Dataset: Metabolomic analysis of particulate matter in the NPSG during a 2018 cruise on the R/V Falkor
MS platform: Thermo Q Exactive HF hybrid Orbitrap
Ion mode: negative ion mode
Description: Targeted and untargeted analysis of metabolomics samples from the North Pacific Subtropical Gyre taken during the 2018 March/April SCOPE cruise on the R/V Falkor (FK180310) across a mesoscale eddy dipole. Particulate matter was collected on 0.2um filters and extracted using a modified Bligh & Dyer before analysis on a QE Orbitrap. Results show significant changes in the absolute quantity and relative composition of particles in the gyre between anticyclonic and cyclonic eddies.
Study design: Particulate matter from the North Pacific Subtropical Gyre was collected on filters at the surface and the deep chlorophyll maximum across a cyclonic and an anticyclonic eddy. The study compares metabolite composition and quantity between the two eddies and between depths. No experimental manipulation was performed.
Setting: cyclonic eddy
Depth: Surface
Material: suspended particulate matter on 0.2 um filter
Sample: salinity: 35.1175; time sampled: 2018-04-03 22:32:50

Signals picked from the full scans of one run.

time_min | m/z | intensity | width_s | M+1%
9.65 | 61.016 | 3.6e5 | 18 | -
9.65 | 61.036 | 2.2e5 | 23 | -
9.65 | 227.309 | 1.3e5 | 17 | -
9.66 | 132.056 | 5.3e5 | 8 | -
9.66 | 79.956 | 2.7e5 | 16 | -
9.66 | 201.077 | 1.9e5 | 56 | -
9.66 | 122.035 | 1.8e5 | 7 | -
9.66 | 114.019 | 1.2e5 | 10 | -
9.66 | 186.078 | 1.1e5 | 5 | -
9.66 | 147.067 | 1.1e5 | 5 | -
9.66 | 111.019 | 7.7e4 | 10 | -
9.66 | 184.007 | 6.3e4 | 17 | -
9.68 | 71.013 | 1.7e5 | 25 | -
9.68 | 163.987 | 1.4e5 | 13 | -
9.68 | 191.975 | 1.0e5 | 29 | -
9.68 | 157.015 | 9.3e4 | 27 | -
9.68 | 261.098 | 7.3e4 | 18 | -
9.69 | 128.031 | 3.9e5 | 16 | -
9.69 | 87.008 | 3.4e5 | 44 | -
9.69 | 61.009 | 1.3e5 | 12 | -
9.69 | 249.098 | 1.2e5 | 26 | -
9.69 | 152.970 | 1.1e5 | 12 | -
9.69 | 247.082 | 1.0e5 | 26 | -
9.69 | 217.072 | 1.0e5 | 41 | -
9.69 | 168.004 | 7.1e4 | 10 | -
9.71 | 181.997 | 6.8e4 | 10 | -
9.72 | 127.039 | 2.3e5 | 38 | -
9.72 | 231.087 | 2.1e5 | 43 | -
9.72 | 89.023 | 1.2e5 | 103 | -
9.72 | 83.049 | 1.2e5 | 16 | -
9.72 | 273.098 | 1.1e5 | 18 | -
9.75 | 115.003 | 4.7e5 | 18 | -
9.75 | 203.092 | 2.0e5 | 35 | -
9.75 | 125.899 | 1.9e5 | 14 | -
9.75 | 256.947 | 9.5e4 | 18 | -
9.75 | 74.024 | 9.4e4 | 10 | -
9.75 | 171.138 | 9.3e4 | 12 | -
9.75 | 275.114 | 9.2e4 | 8 | -
9.77 | 61.017 | 3.1e5 | 14 | -
9.77 | 61.027 | 2.2e5 | 15 | -
